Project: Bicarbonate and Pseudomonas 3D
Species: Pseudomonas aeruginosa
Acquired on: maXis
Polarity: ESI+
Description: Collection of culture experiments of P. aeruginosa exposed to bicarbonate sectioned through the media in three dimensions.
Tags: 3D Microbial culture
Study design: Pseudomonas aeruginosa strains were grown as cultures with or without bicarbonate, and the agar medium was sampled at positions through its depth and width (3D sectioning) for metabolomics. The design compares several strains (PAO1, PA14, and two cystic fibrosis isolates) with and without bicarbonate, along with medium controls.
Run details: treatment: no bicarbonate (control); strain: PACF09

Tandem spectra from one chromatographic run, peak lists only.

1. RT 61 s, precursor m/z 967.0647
moz = [405.9690,561.3069,574.9899,587.8107,658.7916,729.7738,740.1526,789.9580,794.8428,828.8970,834.3885,894.9391,922.0090,922.1334,923.0173,923.1237,923.4981,924.0298]
int = [158,107,101,94,107,110,107,136,110,156,94,110,999,195,131,131,112,90]

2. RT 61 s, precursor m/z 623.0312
moz = [310.9923,331.9406,331.9706,333.9476,350.9999,353.9518,415.9656,418.0079,419.7369,426.2083,465.4495,475.9869,477.9848,478.9777,540.0054,540.9990,558.0103,623.0312]
int = [222,196,241,196,177,199,206,202,238,183,228,212,328,231,999,235,347,755]

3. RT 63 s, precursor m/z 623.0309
moz = [204.9689,247.9404,269.9320,287.9430,340.8849,411.9796,415.9804,464.1468,475.9944,477.9906,478.9951,540.0049,556.3638,558.0136,558.3911,575.3237,590.8460,623.0339]
int = [194,201,187,198,184,212,233,251,434,258,187,755,205,370,191,191,187,999]

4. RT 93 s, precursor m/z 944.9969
moz = [110.0738,113.0213,412.9434,585.8702,643.7664,744.3876,761.3220,768.9702,770.6191,774.9623,783.8245,796.6932,868.8196,924.6885,932.1017,943.0024,943.3198,944.9844]
int = [863,606,530,515,484,500,606,802,424,394,348,575,560,454,651,363,863,999]

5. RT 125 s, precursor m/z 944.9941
moz = [340.0011,385.3398,472.9111,584.7402,613.8125,622.0197,630.9501,646.8315,658.1032,672.7679,691.9114,732.8757,735.8491,754.7330,758.8397,799.4506,800.7775,942.5204]
int = [624,687,702,624,765,609,671,702,640,749,640,656,702,859,749,624,656,999]

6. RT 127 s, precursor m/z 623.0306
moz = [184.9643,248.9965,332.2174,351.9619,391.9822,395.9868,400.9745,411.9991,455.9854,457.9755,477.9807,478.9799,540.0124,558.0106,581.4431,603.0459,620.9051,623.0319]
int = [201,188,221,228,235,218,268,178,278,191,319,312,999,188,185,251,195,965]

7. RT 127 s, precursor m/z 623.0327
moz = [229.9233,271.9248,288.8479,289.9435,334.7584,353.9483,371.9600,411.0112,413.9879,415.9620,455.9743,475.9941,477.9863,540.0092,541.0045,558.0112,559.0211,623.0312]
int = [138,148,143,155,145,180,130,150,204,135,145,133,194,512,216,273,246,999]

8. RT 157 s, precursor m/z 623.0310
moz = [208.9640,224.1877,285.9466,311.9398,329.9453,352.2899,378.8591,393.9652,394.0235,415.9807,454.7950,475.9928,477.9903,528.4331,536.8235,540.0021,558.0164,623.0304]
int = [152,181,168,157,157,149,192,195,198,165,189,398,430,157,211,901,287,999]

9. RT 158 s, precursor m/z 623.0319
moz = [144.0052,225.1082,240.2021,286.8850,329.9568,339.2869,394.9709,413.9754,414.4032,456.0022,457.9876,476.2326,477.9944,485.0178,496.0103,540.0005,558.0142,623.0249]
int = [248,290,306,286,337,224,271,356,232,290,224,228,298,236,228,999,337,887]

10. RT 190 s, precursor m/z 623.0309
moz = [168.0055,200.9959,311.9890,318.8659,331.9523,351.0859,395.9767,413.9780,439.0750,455.9871,477.9903,495.9839,499.1320,540.0040,558.0131,558.3635,567.7306,623.0285]
int = [199,291,199,234,237,212,206,218,180,269,300,199,199,534,345,237,206,999]

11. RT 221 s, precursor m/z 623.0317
moz = [99.9987,155.0779,215.8907,261.8423,291.9458,313.0712,340.8337,341.2375,423.1691,428.9995,475.9914,477.9968,486.1829,488.9085,530.2119,540.0118,558.0134,623.0308]
int = [382,272,363,350,368,286,300,318,277,309,286,604,282,286,300,882,500,999]

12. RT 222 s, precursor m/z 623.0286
moz = [120.0851,168.0029,169.1281,186.9593,270.1086,310.0153,317.0334,349.1072,371.4018,393.7078,414.9762,415.9712,455.0662,477.9904,506.8261,540.0068,558.0104,623.0311]
int = [338,312,322,338,338,338,317,344,349,375,322,814,333,513,354,999,344,746]

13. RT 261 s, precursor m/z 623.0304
moz = [106.0467,129.1028,173.1297,218.8857,290.0008,291.9334,311.9465,319.8993,393.9741,394.9350,413.9803,475.9921,477.1089,477.9942,529.2188,540.0049,591.3195,623.0283]
int = [169,244,195,227,171,174,209,174,299,183,195,174,174,296,224,479,201,999]

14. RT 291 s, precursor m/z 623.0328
moz = [133.0971,204.9889,264.0276,267.9209,272.9319,339.2319,352.9504,359.2407,393.9692,455.9866,475.9797,477.9913,483.0497,540.0012,599.7504,609.8694,610.8417,623.0345]
int = [458,402,410,382,423,382,382,395,423,451,430,680,410,999,375,395,410,999]

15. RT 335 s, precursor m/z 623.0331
moz = [130.1599,135.0027,207.0633,229.9807,270.0009,308.0726,309.1376,413.9809,431.2754,455.9870,477.9922,486.2647,537.5009,540.0026,558.0142,563.1600,568.2897,623.0297]
int = [363,403,369,329,409,363,318,431,363,386,352,346,318,749,380,369,318,999]

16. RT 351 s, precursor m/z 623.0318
moz = [265.1432,270.9489,275.0542,293.1031,308.9872,339.1661,369.1031,369.1948,370.8695,385.2776,413.9797,425.1095,476.0548,478.0105,532.9296,540.0063,558.0176,623.0296]
int = [384,405,419,503,419,419,482,412,391,419,664,377,412,426,405,978,783,999]

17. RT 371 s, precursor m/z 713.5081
moz = [185.0968,245.0321,263.2144,266.9361,282.2778,299.3053,300.3084,300.3474,357.0928,393.9681,407.1758,437.1908,437.9843,438.1956,457.5077,466.8619,573.0854,677.2405]
int = [132,116,98,135,396,999,399,98,103,101,119,480,121,307,101,107,110,117]

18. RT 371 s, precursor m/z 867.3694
moz = [133.0880,297.7051,412.9722,437.1950,437.2383,446.8395,453.1671,454.1703,454.2526,454.7993,455.1742,456.1738,510.5743,557.8563,570.0253,643.2529,671.8356,753.1673]
int = [32,32,36,109,36,39,999,316,39,34,85,47,41,32,33,35,38,42]

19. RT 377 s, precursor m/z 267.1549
moz = [103.9712,119.1221,128.0728,129.0690,132.9733,133.9677,137.1382,152.0947,159.0671,168.0750,175.0944,184.0758,185.0825,186.0848,204.9719,220.1700,234.9660,243.1005]
int = [109,120,127,176,143,136,120,171,234,123,187,999,518,120,139,120,123,111]

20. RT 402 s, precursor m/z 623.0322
moz = [293.1100,293.1747,307.1940,319.0327,345.1335,346.1424,349.2001,363.1660,385.2191,414.4033,433.8839,447.9200,477.9955,563.1556,564.7506,600.2668,601.3339,623.0252]
int = [267,574,465,231,334,285,217,267,262,253,276,226,221,231,226,244,276,999]

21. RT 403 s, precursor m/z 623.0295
moz = [116.0699,151.0742,171.1427,185.0400,198.1513,213.0902,232.0380,293.1780,295.1520,297.1497,312.2664,367.2457,370.9078,387.2152,491.0645,540.0013,621.4599,623.0266]
int = [560,651,439,454,530,469,469,507,635,514,439,469,537,446,545,726,522,999]

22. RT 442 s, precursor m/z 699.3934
moz = [169.0378,184.0743,254.9665,307.2255,315.1040,316.1000,387.2429,390.2960,401.2057,407.2690,414.8326,420.1939,471.2059,503.2128,506.9116,519.5427,553.3344,699.3899]
int = [92,338,105,93,175,86,83,195,92,163,89,83,98,90,87,104,130,999]

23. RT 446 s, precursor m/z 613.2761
moz = [101.1110,106.0714,135.0028,301.1429,302.1400,307.1836,333.2079,333.2361,335.1266,335.1733,335.2199,336.1306,336.2233,337.0991,337.1309,343.2172,345.1632,506.3727]
int = [129,131,138,356,164,131,123,180,999,190,390,332,293,204,200,150,131,133]

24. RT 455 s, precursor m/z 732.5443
moz = [87.0445,124.1355,184.0735,186.0962,241.0817,246.1943,301.1449,311.7891,328.3200,341.2049,396.8579,409.0434,423.2800,564.4985,590.5040,591.5402,592.5570,688.3929]
int = [120,127,999,97,122,111,104,97,116,107,124,104,106,115,102,174,102,100]

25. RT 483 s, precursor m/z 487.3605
moz = [97.1021,135.0005,135.1183,148.0696,155.1176,203.0160,223.9111,279.2405,301.1276,309.2112,330.8966,359.1847,385.2662,409.3047,435.3305,485.2985,485.4386,487.3592]
int = [102,86,98,82,111,89,95,79,83,90,89,83,98,98,86,82,85,999]

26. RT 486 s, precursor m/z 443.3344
moz = [109.1042,137.0893,194.0788,197.0252,206.1175,254.1322,256.9507,269.0903,269.1946,284.1979,286.2995,339.3308,340.3165,343.1017,344.1076,416.4127,426.3358,443.3311]
int = [91,78,70,75,73,93,73,73,87,90,97,76,81,81,105,79,82,999]

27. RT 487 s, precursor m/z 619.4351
moz = [80.9479,121.0892,217.0752,241.9799,258.1948,289.2196,291.2310,301.1515,321.2454,322.2488,334.2385,335.1185,347.2324,352.0287,363.2846,401.1058,477.9847,558.0204]
int = [653,624,567,596,605,797,999,605,807,970,692,557,605,567,643,577,893,692]

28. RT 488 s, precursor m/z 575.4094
moz = [80.9891,86.1012,119.0526,124.0778,133.0810,135.0858,184.0678,186.0715,221.1325,282.2809,319.2278,321.2005,321.2401,322.2573,343.2268,506.3651,556.4717,575.4124]
int = [238,192,199,202,231,238,286,192,195,202,244,211,426,195,199,211,208,999]

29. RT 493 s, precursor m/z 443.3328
moz = [89.0589,119.0831,128.0886,161.0076,172.9522,178.0979,190.0926,205.1900,238.9562,256.0117,264.9038,310.3411,313.1839,359.1807,359.2146,390.0406,409.1035,443.3318]
int = [103,94,110,104,123,89,97,123,91,96,108,96,96,120,125,101,97,999]

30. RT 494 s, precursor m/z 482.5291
moz = [148.1179,169.0351,199.0309,225.0457,237.1528,242.2862,254.2797,255.2886,258.2820,270.2492,271.2578,301.1378,309.1516,315.1816,386.1717,479.3220,480.5105,482.5302]
int = [135,156,195,131,114,129,175,133,152,125,137,129,135,191,145,116,999,341]

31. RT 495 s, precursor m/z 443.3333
moz = [90.8745,165.1093,167.0022,173.9207,190.0460,191.1437,198.9945,202.0965,202.1247,215.1350,229.0532,352.2714,355.2249,399.2848,401.3409,409.2402,441.3146,443.3337]
int = [159,125,114,116,123,146,123,152,191,121,125,141,123,150,121,116,141,999]

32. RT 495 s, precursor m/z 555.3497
moz = [98.9836,133.0903,139.0209,182.8967,183.0634,184.0720,187.0585,211.1313,239.1600,279.1640,307.1801,357.1877,357.8521,369.3332,386.2303,409.2898,410.3026,555.3474]
int = [145,143,150,166,170,225,166,302,245,143,145,182,145,186,145,481,157,999]

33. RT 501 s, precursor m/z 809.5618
moz = [180.1009,184.0728,207.9980,286.3130,322.7964,350.8028,351.2162,371.2524,390.3074,413.0689,429.3742,456.2330,459.2269,488.5438,523.1185,551.5035,749.5327,809.5630]
int = [182,999,168,195,152,168,157,152,160,215,168,147,163,174,147,377,171,399]

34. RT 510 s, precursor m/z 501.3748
moz = [115.0357,136.0533,153.0081,157.0720,184.0706,203.1434,205.0204,235.2039,236.1407,271.2271,280.8237,282.2111,306.1532,353.2009,369.1987,440.3296,498.5460,501.3746]
int = [120,123,106,152,114,133,110,143,154,123,114,127,118,135,108,112,112,999]

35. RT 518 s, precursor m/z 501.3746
moz = [115.0891,123.1233,124.0868,132.1062,133.9333,142.0631,172.0777,184.0735,201.1314,211.0844,217.1574,321.8583,330.2173,373.7580,378.2097,380.2148,426.2173,501.3752]
int = [94,104,92,87,112,87,109,109,91,89,87,119,96,120,91,96,109,999]

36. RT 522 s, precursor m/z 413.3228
moz = [115.0422,144.0840,155.1052,165.1119,190.0104,199.1488,213.1629,255.2236,257.2122,285.2211,295.1283,310.3096,323.2397,349.9659,382.3571,411.3661,411.4791,413.3220]
int = [91,123,108,101,89,103,98,106,89,104,98,113,88,121,88,104,93,999]

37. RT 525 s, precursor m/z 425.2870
moz = [79.0546,85.1027,97.1041,100.0824,106.0777,124.0957,135.1207,171.0961,175.1157,243.0823,280.2998,322.3185,324.3285,325.3295,326.3035,345.1967,381.2078,425.2856]
int = [82,84,73,83,99,71,80,80,76,77,141,89,516,133,196,83,76,999]

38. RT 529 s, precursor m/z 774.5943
moz = [93.0687,164.9332,184.0729,185.0671,195.0015,196.0083,211.2395,221.1357,298.3022,344.3217,433.2674,573.6141,603.5316,604.5327,631.5711,757.5851,771.5101,772.6632]
int = [81,76,999,82,247,182,109,91,77,81,78,77,333,154,93,85,77,86]

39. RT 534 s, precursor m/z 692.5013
moz = [142.8841,166.1327,184.0737,261.1451,291.1839,324.2090,333.2910,381.0369,414.2782,421.3397,453.3595,549.4799,550.1744,551.5064,573.2050,690.4985,690.5770,692.4957]
int = [260,295,999,273,256,239,260,239,239,273,290,269,252,341,260,252,265,675]

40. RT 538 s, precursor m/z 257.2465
moz = [97.1275,104.0665,115.9693,118.0684,118.9790,130.0632,142.0583,146.0602,147.0684,158.0726,175.0629,186.0539,188.0712,189.0763,195.1187,199.0674,200.1003,241.1212]
int = [132,129,158,147,132,205,140,281,234,152,999,192,359,265,127,145,138,152]

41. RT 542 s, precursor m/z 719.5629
moz = [81.0661,85.9151,86.0985,104.1071,121.0995,184.0733,185.0772,220.1996,239.2380,265.2404,339.2871,363.2615,392.3327,439.4946,577.5190,578.5204,579.5298,719.5684]
int = [48,30,32,28,46,999,85,29,34,29,42,29,35,32,353,141,61,77]

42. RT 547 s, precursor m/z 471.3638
moz = [81.0714,107.0830,111.0562,117.0635,121.0979,135.0442,174.9130,176.1032,176.9827,177.1599,208.0741,225.0456,333.2906,406.3859,410.4270,469.3189,469.3499,471.3651]
int = [157,131,125,94,105,122,119,120,92,94,108,105,98,113,119,164,96,999]

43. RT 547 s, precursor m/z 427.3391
moz = [85.0641,113.0953,120.0764,128.0008,133.1017,161.1412,166.0812,184.0744,231.2061,301.1721,313.9616,321.3054,324.3228,325.3300,326.3309,375.3256,382.3530,427.3384]
int = [96,80,71,68,74,83,89,79,71,73,80,80,493,73,69,126,93,999]

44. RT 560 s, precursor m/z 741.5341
moz = [84.0898,138.0528,184.0687,203.1827,204.0880,218.9567,239.2349,313.2733,347.3139,361.2739,381.2992,382.2943,558.4871,599.5056,600.5108,601.4913,603.5375,604.5355]
int = [163,221,476,194,170,161,165,348,176,213,730,178,207,999,395,176,606,345]

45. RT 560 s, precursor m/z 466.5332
moz = [119.0896,124.0846,155.1028,195.1716,214.2614,223.2009,237.1224,237.9956,238.0569,242.1719,242.2825,271.0343,283.1739,285.2616,392.3055,401.4169,419.2778,466.5329]
int = [95,147,79,83,118,81,119,87,79,76,84,87,88,87,80,105,149,999]

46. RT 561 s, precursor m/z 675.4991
moz = [176.0718,205.0120,235.1584,248.2039,265.1759,265.2697,323.1862,347.2124,347.2902,348.2562,351.2502,377.2927,417.3426,459.2318,471.2924,515.4551,673.4883,675.5020]
int = [169,178,175,178,190,196,190,214,292,180,208,373,171,193,196,180,235,999]

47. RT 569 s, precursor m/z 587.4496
moz = [164.0970,188.0673,189.0281,218.1122,231.1458,247.2027,253.1637,256.2663,260.2080,279.2039,283.2105,286.3133,293.1783,301.0931,321.2558,403.1151,585.3826,587.4466]
int = [139,99,103,113,113,110,104,110,103,142,113,99,101,104,106,115,101,999]

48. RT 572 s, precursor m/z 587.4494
moz = [80.9480,95.0878,107.9633,111.1213,147.0772,185.0077,205.1458,221.0707,245.1226,305.1561,307.1559,321.2345,341.2526,348.2961,356.2036,373.9271,421.2173,587.4498]
int = [120,93,93,93,99,117,122,111,122,111,99,106,96,109,101,95,93,999]

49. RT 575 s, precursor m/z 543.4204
moz = [120.9123,145.1024,175.1526,178.0901,199.1125,233.0660,242.1658,253.2701,265.1727,270.2365,304.7050,321.2454,325.2480,363.2991,391.3652,461.8084,496.4362,543.4229]
int = [97,87,87,98,82,90,87,82,90,94,77,80,78,82,80,88,82,999]

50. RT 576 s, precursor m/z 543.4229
moz = [103.0411,137.1291,157.0149,184.0358,184.0843,198.1656,225.0400,255.1825,268.2762,273.1788,284.2956,321.2845,373.1935,480.5114,495.2633,497.3490,499.4171,543.4243]
int = [127,110,125,125,131,131,110,156,123,139,131,127,116,156,120,110,110,999]

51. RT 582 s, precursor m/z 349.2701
moz = [77.0526,82.0606,96.0862,98.9857,102.0788,124.9985,144.9970,147.0916,147.1133,149.1285,150.0962,184.0726,253.9708,264.2673,265.2719,275.2094,303.2388,347.3241]
int = [157,133,169,150,200,251,121,138,130,133,159,999,123,762,236,135,145,183]

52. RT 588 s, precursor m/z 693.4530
moz = [182.1260,211.0965,227.1281,228.1516,297.2286,334.1696,363.2797,396.2639,437.2168,438.2065,506.3605,548.5062,549.4877,550.4907,551.4973,552.4993,691.5097,693.4548]
int = [110,109,101,101,115,135,106,103,195,163,146,110,134,311,143,189,143,999]

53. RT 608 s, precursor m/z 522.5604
moz = [101.0751,149.1309,184.0751,187.0926,187.1470,193.0060,200.2414,250.1365,270.2823,295.1146,326.3275,385.3558,439.3375,481.2866,482.2859,506.5714,520.5352,522.5585]
int = [121,100,102,114,102,110,131,102,157,103,105,121,150,217,107,117,145,999]

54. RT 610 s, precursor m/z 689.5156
moz = [87.0445,89.0608,123.1144,190.1200,308.2925,316.2235,361.2972,363.2532,379.2655,389.3237,427.3709,456.7854,487.4419,495.5724,550.4838,551.5134,687.5403,689.5170]
int = [150,154,135,142,159,142,150,142,152,193,171,166,142,138,164,198,142,999]

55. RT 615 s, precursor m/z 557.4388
moz = [101.0733,151.1159,164.1199,165.1707,166.0917,173.0778,174.1018,259.1126,280.1913,289.1219,341.2453,387.3565,391.3414,467.3866,488.3599,513.3542,555.4392,557.4381]
int = [114,96,99,90,114,93,87,90,93,85,96,100,100,103,90,90,97,999]

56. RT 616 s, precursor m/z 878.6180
moz = [184.0704,252.2619,264.2700,265.2697,272.2591,324.9933,506.4916,518.4966,519.4965,536.5037,536.5969,537.5052,567.4422,698.5599,699.5561,861.6087,862.6138,875.5702]
int = [225,166,755,210,181,147,187,793,440,999,213,648,166,344,327,302,234,196]

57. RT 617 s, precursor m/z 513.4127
moz = [81.0715,102.0667,109.1008,172.1089,193.1248,197.1136,205.0062,205.0518,214.1740,254.2504,336.8093,363.3708,432.3867,445.3997,458.2864,469.3810,511.4023,513.4099]
int = [86,84,166,83,80,95,80,90,84,102,87,83,86,82,84,83,94,999]

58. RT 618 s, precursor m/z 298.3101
moz = [83.0888,84.0865,102.0848,111.0710,117.0679,118.9725,121.0630,161.0430,186.2263,204.0823,211.9052,213.1252,214.0810,242.2399,267.0012,283.1637,286.7271,298.3092]
int = [171,153,128,128,128,160,162,160,191,151,124,140,142,126,122,137,124,999]

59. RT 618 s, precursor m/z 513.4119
moz = [101.0711,110.1115,123.0879,123.1166,124.1200,133.0835,172.1167,230.1194,254.2438,280.1713,284.9157,285.2877,286.0308,287.2456,336.8166,404.1693,446.3986,513.4119]
int = [186,120,128,126,116,110,132,116,210,112,120,260,112,130,120,112,112,999]

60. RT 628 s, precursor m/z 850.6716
moz = [161.0983,184.0754,227.2007,267.9926,275.9681,281.2401,298.2712,337.1593,358.2657,435.2637,459.3969,523.1777,544.3983,605.5673,630.4363,640.5331,765.5516,850.6683]
int = [120,140,99,116,110,103,116,86,120,84,106,104,96,96,101,89,94,999]

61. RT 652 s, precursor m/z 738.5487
moz = [113.0912,164.0077,184.0732,185.0753,186.0791,205.1116,225.1472,231.1005,239.2360,447.2853,457.2701,517.9582,577.5247,601.5238,699.2520,734.5659,736.5692,738.5477]
int = [20,38,303,53,25,18,19,18,20,19,20,20,18,25,18,21,25,999]

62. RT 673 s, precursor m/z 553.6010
moz = [82.0643,178.1643,193.1165,254.2719,333.2729,402.3665,437.2778,442.8194,466.8666,508.1208,508.5434,509.5490,510.5546,511.4153,511.5637,534.4594,550.6385,551.6313]
int = [64,64,68,71,66,69,64,92,71,80,999,309,135,65,88,71,130,105]

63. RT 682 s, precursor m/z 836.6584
moz = [117.0571,142.9362,173.0750,184.0764,189.0471,221.0115,228.1936,264.2604,327.2222,407.3283,437.2110,530.5052,547.4406,642.6246,660.6252,699.3751,752.5673,836.6601]
int = [154,142,125,171,174,130,127,277,132,137,137,127,157,145,130,130,137,999]

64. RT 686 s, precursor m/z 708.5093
moz = [53.0485,89.0646,184.0747,201.1989,228.1156,333.3054,495.2668,496.2688,551.3251,552.3317,553.3271,607.3876,608.3945,608.4913,609.3956,663.4528,664.4565,665.4648]
int = [128,91,170,104,100,93,442,145,809,348,150,999,342,112,129,784,616,97]

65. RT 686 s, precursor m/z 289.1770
moz = [124.0858,125.0896,129.0556,143.1360,145.1046,147.0675,165.1174,166.1018,175.0625,176.0692,179.0967,188.0719,189.1147,213.1310,215.1234,250.1019,264.1053,284.2987]
int = [257,261,280,284,261,467,275,376,999,380,289,696,302,293,293,293,293,266]

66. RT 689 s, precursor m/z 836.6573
moz = [178.1353,184.0756,228.9693,244.8957,255.2366,305.9903,311.2808,333.2152,351.2020,399.0273,434.1871,475.4229,605.5392,793.3608,794.9572,808.0127,833.4438,836.6583]
int = [83,78,64,75,70,73,73,73,62,62,69,69,62,63,72,63,68,999]

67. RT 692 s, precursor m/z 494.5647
moz = [171.8742,197.0783,200.0923,227.2547,243.2856,254.2432,268.2987,270.3256,289.2129,298.1099,314.1872,319.0114,361.2745,362.1137,462.4402,478.5235,492.5471,494.5671]
int = [45,41,41,49,46,83,41,56,41,40,42,44,41,41,41,50,60,999]

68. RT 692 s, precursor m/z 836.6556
moz = [175.1523,176.1244,176.1429,177.1124,199.1767,230.1284,251.2379,299.3639,347.2861,475.7211,494.3031,572.3577,635.3220,722.4633,744.6432,767.4999,834.3665,836.6567]
int = [77,97,74,69,70,66,71,70,82,71,69,67,80,99,70,69,72,999]

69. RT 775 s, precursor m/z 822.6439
moz = [130.0967,163.1514,166.0945,184.0764,259.0618,272.9360,282.2751,295.1698,323.1902,412.8681,452.1547,486.7015,505.4143,628.6046,663.4858,760.4965,820.7021,822.6417]
int = [162,123,127,162,150,171,157,141,141,171,136,139,141,171,130,155,127,999]

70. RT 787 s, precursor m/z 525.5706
moz = [97.0983,102.0628,123.0793,148.0867,153.0993,176.0640,184.2085,200.8610,220.9409,256.2624,281.2906,371.1766,389.3271,480.5127,481.5184,482.3842,482.5246,489.4730]
int = [106,80,75,85,107,75,80,80,87,80,85,93,91,999,455,88,128,85]

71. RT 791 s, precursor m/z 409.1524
moz = [121.9659,146.9784,204.0219,206.0167,210.0102,212.0096,227.0347,228.0225,229.0177,230.0133,231.0147,247.0387,251.0344,268.0620,269.0602,270.0609,271.0568,309.0885]
int = [50,47,68,80,90,56,117,64,49,67,75,86,58,999,67,375,45,150]

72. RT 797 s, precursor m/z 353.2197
moz = [124.0847,146.0760,147.0964,148.0866,157.0646,172.0855,173.0897,184.0725,199.9771,212.1281,213.1128,214.1210,228.1366,230.1392,231.1257,241.0070,254.1311,295.1685]
int = [408,121,176,417,155,241,134,179,134,134,139,313,132,999,130,165,232,165]

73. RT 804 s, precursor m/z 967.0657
moz = [165.9967,175.0944,290.9190,316.1067,414.1361,493.4901,537.8323,556.2140,608.8096,745.5435,788.7019,810.4932,833.3730,922.0114,922.6713,922.9906,923.1423,924.0180]
int = [127,112,106,106,121,104,98,100,98,121,127,146,102,999,100,196,125,189]

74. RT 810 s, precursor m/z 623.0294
moz = [164.9611,221.0321,232.9230,232.9806,250.9312,338.8953,406.0614,407.4726,413.9851,430.3304,435.2057,443.8569,477.9977,492.2413,504.5286,557.2131,571.7253,623.0322]
int = [746,757,778,999,767,599,746,630,935,610,715,599,652,630,778,641,610,641]

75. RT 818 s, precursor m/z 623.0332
moz = [146.0014,267.0659,307.9329,331.9529,373.9766,385.6873,414.0754,416.9522,477.9883,485.1403,496.1917,500.8474,517.3967,527.7432,528.1223,540.0054,558.0212,623.0295]
int = [284,275,312,279,321,275,330,312,513,261,316,279,266,261,270,669,431,999]

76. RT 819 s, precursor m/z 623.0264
moz = [136.9683,241.0779,310.8104,351.9564,423.7787,467.7643,476.0261,477.9844,513.9078,520.0015,540.0076,541.0087,542.0310,558.0005,570.4001,571.2739,585.2742,623.0349]
int = [340,330,335,371,586,314,351,518,319,330,900,549,340,366,335,382,413,999]

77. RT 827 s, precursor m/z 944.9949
moz = [188.0289,205.0430,379.1104,434.0741,535.1481,674.7750,762.0189,777.7096,800.5301,831.2567,840.2498,849.7954,850.0909,856.8561,860.8931,907.3327,930.1429,944.9968]
int = [373,439,429,392,467,392,541,616,607,429,644,401,401,439,373,383,392,999]
